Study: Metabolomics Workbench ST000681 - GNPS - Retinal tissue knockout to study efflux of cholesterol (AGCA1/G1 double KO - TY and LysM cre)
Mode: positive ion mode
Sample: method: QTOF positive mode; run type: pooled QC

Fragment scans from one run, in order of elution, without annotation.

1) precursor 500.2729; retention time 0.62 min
473.2653; 100.00
488.3036; 36.72
475.2780; 30.96
437.1958; 13.04
483.3555; 4.14
86.0738; 3.05

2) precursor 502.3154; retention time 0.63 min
502.3163; 100.00
88.1143; 52.59
473.2661; 16.71
475.2725; 7.43
488.2999; 6.69
500.3810; 3.14
437.1934; 1.89

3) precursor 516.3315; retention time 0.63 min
502.3152; 100.00
102.1295; 51.37
516.3287; 46.51
514.3184; 16.19
514.1863; 11.62
473.2702; 6.66
415.2106; 4.33

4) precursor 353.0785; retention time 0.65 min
149.0601; 100.00
315.1243; 18.29
353.0773; 15.41
332.1520; 3.83

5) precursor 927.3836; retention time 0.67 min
513.1782; 100.00
453.1668; 98.68
927.3774; 53.71
867.3536; 21.03
416.2160; 3.95
513.1189; 3.94
471.1691; 3.22

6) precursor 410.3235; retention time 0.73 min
397.2027; 100.00
357.2787; 44.78
119.0872; 17.70
410.3211; 15.58
133.0668; 13.89
375.2970; 10.81
339.2763; 8.27
221.1541; 4.92
199.1156; 4.00
393.3392; 3.94
195.1393; 3.65
195.1214; 3.52
397.2986; 3.52
263.1245; 3.50
173.0931; 3.19
161.1314; 3.08
393.3077; 3.06
133.0970; 3.05

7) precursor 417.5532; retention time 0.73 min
119.0871; 100.00
120.0902; 38.35
135.0820; 14.04
121.0939; 11.81
136.0855; 5.02
117.0714; 4.25
133.0658; 3.94

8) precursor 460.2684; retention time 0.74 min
453.1686; 100.00
460.2712; 12.01
119.0867; 10.62
443.2084; 7.71
415.2104; 5.98

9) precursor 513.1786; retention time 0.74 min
453.1676; 100.00
513.1801; 51.76
460.2681; 17.99
443.2071; 12.13
415.2119; 7.97
471.1722; 6.77
379.1065; 4.82

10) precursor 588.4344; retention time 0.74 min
453.1662; 100.00
513.1788; 83.06
588.4304; 17.30
471.1706; 15.14
460.2706; 12.66
443.2088; 9.71
379.1110; 6.70
415.2122; 5.98
337.0992; 3.94
251.0649; 3.38
571.4077; 3.29

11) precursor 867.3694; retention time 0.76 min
453.1675; 100.00
867.3707; 37.87
437.1956; 4.51
454.8831; 3.62
451.7306; 3.53
454.3948; 3.20

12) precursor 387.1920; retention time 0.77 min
331.1313; 100.00
387.1941; 95.17
290.2707; 67.97
175.0161; 41.14
242.2489; 21.14
370.1868; 16.86
275.0687; 12.09
314.1236; 11.49
231.0783; 7.02
83.0506; 3.64
313.1213; 3.28

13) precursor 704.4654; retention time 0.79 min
473.2644; 100.00
290.2693; 76.71
500.3816; 19.27
483.3557; 8.01
500.2857; 5.60
437.1925; 4.28
704.4707; 3.82

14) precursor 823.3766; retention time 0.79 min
437.1941; 100.00
823.3795; 56.98
409.1754; 17.03
290.2698; 5.33
473.2637; 4.08

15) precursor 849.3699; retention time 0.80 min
437.1948; 100.00
435.1620; 60.55
823.3786; 51.37
416.2154; 35.21
417.2191; 35.13
415.2128; 18.16
418.2210; 18.07
409.1743; 15.87
433.2430; 10.69
434.2452; 10.36
453.1650; 9.80
435.2462; 5.56
119.0865; 5.54
432.2407; 5.04

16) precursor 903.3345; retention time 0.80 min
435.1618; 100.00
903.3364; 93.85
416.2139; 59.47
417.2180; 51.12
489.1307; 50.00
437.1953; 46.29
867.3607; 30.40
849.4479; 26.07
415.2114; 26.05
823.3792; 25.42
418.2209; 23.40
849.3794; 22.47
453.1648; 22.01
433.2431; 12.33
434.2457; 11.50
435.2394; 7.40
471.1718; 5.44
432.2380; 5.08
507.1432; 4.48
281.1374; 3.90
282.1437; 3.27

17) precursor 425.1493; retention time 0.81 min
304.3004; 100.00
425.1468; 59.81
274.2754; 50.59
212.2391; 43.26

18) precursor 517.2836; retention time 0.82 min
493.2096; 100.00
451.1620; 89.40
331.1336; 23.86
395.1034; 23.65
425.1495; 22.73
304.3009; 22.41
510.2396; 17.93
387.1953; 15.49
377.0910; 12.56
433.1510; 12.21
274.2770; 9.84
212.2380; 6.01
102.1296; 5.10
175.0141; 3.70
103.0872; 3.52
321.0266; 3.09
275.0698; 3.02

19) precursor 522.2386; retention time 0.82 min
449.1484; 100.00
393.0873; 35.18
493.2083; 30.15
451.1633; 29.86
522.2427; 13.11
517.3182; 9.30
425.1464; 7.51
395.1050; 7.08
337.0237; 6.85
304.2996; 6.84
331.1320; 6.43
433.1541; 5.25
260.9910; 4.48
387.1903; 4.00
510.2386; 3.99
517.3661; 3.68
377.0895; 3.24

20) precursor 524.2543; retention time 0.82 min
451.1648; 100.00
449.1499; 76.86
393.0862; 34.91
524.2588; 20.17
395.1016; 15.45
493.2112; 12.08
331.1318; 10.94
522.2413; 8.85
337.0266; 8.51
433.1510; 7.03
387.1911; 6.23
260.9947; 5.49
507.2247; 5.38
377.0927; 4.45
425.1521; 3.83

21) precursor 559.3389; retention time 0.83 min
451.1632; 100.00
449.1477; 39.45
559.3344; 31.54
395.1007; 19.47
524.2638; 15.76
393.0863; 15.16
331.1323; 14.40
387.1921; 9.49
433.1594; 8.54
493.2096; 6.06
377.0908; 5.62
522.2344; 4.95
59.0640; 4.43
507.2289; 4.17
337.0213; 3.99

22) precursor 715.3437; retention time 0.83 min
437.1935; 100.00
451.1647; 21.29
559.3377; 17.29
715.3447; 11.08
559.4253; 9.05
449.1515; 8.09
301.1417; 4.44
524.2687; 4.05
395.1012; 3.61

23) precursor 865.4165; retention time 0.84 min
437.1935; 100.00
451.2070; 40.62
805.3670; 24.77
453.1671; 16.35
865.4109; 15.31
451.1494; 7.79
391.1728; 7.67

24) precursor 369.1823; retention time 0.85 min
230.2479; 100.00
313.1204; 40.67
369.1842; 22.68
83.0510; 7.29
212.2389; 5.33
257.0579; 4.80
133.0641; 3.56
175.0161; 3.15

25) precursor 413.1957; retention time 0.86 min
230.2476; 100.00
313.1201; 73.88
133.0656; 53.96
369.1818; 36.69
279.1231; 20.18
413.1974; 14.26
257.0587; 9.10
263.1302; 8.34
115.0781; 7.64
175.0146; 5.90
212.2384; 5.73
369.2762; 4.82
119.0862; 4.20
227.0457; 3.35
173.0986; 3.30
395.1852; 3.01

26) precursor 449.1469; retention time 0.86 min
435.1590; 100.00
393.0858; 22.56
449.1470; 16.49
418.2211; 12.62
337.0232; 9.81
429.2252; 7.39
313.1208; 6.73
369.1836; 6.48
230.2477; 3.99
429.2472; 3.48
413.2005; 3.14

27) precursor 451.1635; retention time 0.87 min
435.1586; 100.00
451.1640; 83.54
393.0855; 36.35
449.1474; 26.05
395.1022; 16.88
337.0244; 14.93
418.2205; 13.66
331.1303; 10.65
429.2207; 8.34
313.1224; 7.52
434.1772; 6.99
369.1826; 6.56
433.1522; 5.17
175.0152; 4.33
377.0926; 4.27
413.2953; 3.85
119.0868; 3.80
413.2049; 3.57
165.0298; 3.47
260.9963; 3.08
435.2392; 3.04

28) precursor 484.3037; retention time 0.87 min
484.3016; 100.00
435.1606; 72.66
451.1638; 64.40
88.1138; 49.39
451.2032; 27.69
393.0872; 24.06
449.1477; 16.76
331.1299; 16.26
395.1039; 15.65
337.0226; 11.28
418.2188; 11.27
434.1764; 8.92
429.2352; 7.91
451.2895; 7.65
433.1581; 7.50
387.1942; 7.01
377.0948; 5.63
313.1212; 4.45
175.0148; 4.27
467.3308; 3.87
369.1786; 3.19
275.0692; 2.75
321.0288; 2.70
165.0313; 2.48
339.0399; 2.41
260.9940; 2.25
283.1725; 2.19

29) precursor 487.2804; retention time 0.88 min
484.3057; 100.00
487.2829; 68.90
451.1637; 36.67
435.1600; 35.42
59.0636; 22.88
451.2143; 11.61
393.0876; 10.82
449.1459; 9.25
119.0862; 7.60
467.3222; 6.06
331.1307; 5.61
484.2158; 5.22
395.1048; 5.19
418.2175; 4.44
337.0279; 3.84
387.1992; 3.45
88.1139; 3.38
429.2169; 3.15

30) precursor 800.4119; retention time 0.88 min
415.2128; 100.00
487.2831; 68.31
484.3039; 48.27
369.1842; 47.36
432.2412; 34.86
386.2078; 29.13
800.4108; 17.07
119.0863; 15.81
435.1568; 13.07
449.1451; 12.05
451.1624; 11.96
281.1370; 8.37
313.1241; 8.11
399.2011; 6.22
451.1998; 5.02
395.1008; 4.66
484.3885; 4.59
135.0821; 4.06
393.0773; 3.47
522.2424; 3.38
397.2032; 3.37
